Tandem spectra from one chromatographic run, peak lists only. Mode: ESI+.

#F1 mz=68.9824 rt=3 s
strong (>30%): 58.9583
weak (<5%): 58.9921

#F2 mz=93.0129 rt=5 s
strong (>30%): 93.0130
medium (5-30%): 74.9320 75.0027
weak (<5%): 60.9865 62.9889 90.9984

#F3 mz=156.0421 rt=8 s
strong (>30%): 78.9844 89.9712 112.0533
medium (5-30%): 68.9722 96.9934 118.9286 119.9618 125.9641 128.9574 128.9807 146.9674 156.0400
weak (<5%): 112.1047 134.9404

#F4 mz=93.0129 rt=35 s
strong (>30%): 93.0129
medium (5-30%): 75.0033 88.9515
weak (<5%): 60.9495 74.9286

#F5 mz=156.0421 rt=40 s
strong (>30%): 76.0058 78.9917 89.9683 112.0535 130.9274 138.9515 156.0401
medium (5-30%): 84.9581 109.9729 135.8705
weak (<5%): 134.9808

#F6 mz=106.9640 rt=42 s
strong (>30%): 60.9872 75.0016 88.9533
medium (5-30%): 59.0070 62.9797 70.9795 74.9287 78.9856 79.0558 88.9793 88.9926 89.0187
weak (<5%): 78.9988 90.9969

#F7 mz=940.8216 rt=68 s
strong (>30%): 226.9495 243.9270 872.2352 873.3210 894.6613 917.6733 917.7159 918.2423 918.6475 923.0830 925.2772 925.3337 926.0101 940.8108

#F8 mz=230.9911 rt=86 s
strong (>30%): 128.0354 187.1117
medium (5-30%): 80.9507 196.7834

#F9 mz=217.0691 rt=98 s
strong (>30%): 82.9978 217.0723
weak (<5%): 83.0514

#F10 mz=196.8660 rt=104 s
strong (>30%): 80.9472 98.9847 196.8667
medium (5-30%): 80.9722 178.9138 178.9729

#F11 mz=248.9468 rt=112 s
strong (>30%): 248.9460
medium (5-30%): 137.0041 159.0116 203.0392
weak (<5%): 80.9465 159.0595 175.0455 190.9888 198.0480 212.9730

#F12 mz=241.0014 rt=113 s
strong (>30%): 104.9777 142.9496 150.9688 157.0350
medium (5-30%): 69.0710 94.9944 122.9717 124.9379 133.0028 141.0219 159.0319 168.9773 194.9321 222.9135

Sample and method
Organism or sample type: Mus musculus
MS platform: 6545 Q-TOF LC/MS
This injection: treatment: ARDS, sham treatment; material: bronchoalveolar lavage fluid; extract: chloroform-methanol-water (1:3:1); latitude and longitude as deposited: 40.00 N, 83.02 W; health: ARDS
Study: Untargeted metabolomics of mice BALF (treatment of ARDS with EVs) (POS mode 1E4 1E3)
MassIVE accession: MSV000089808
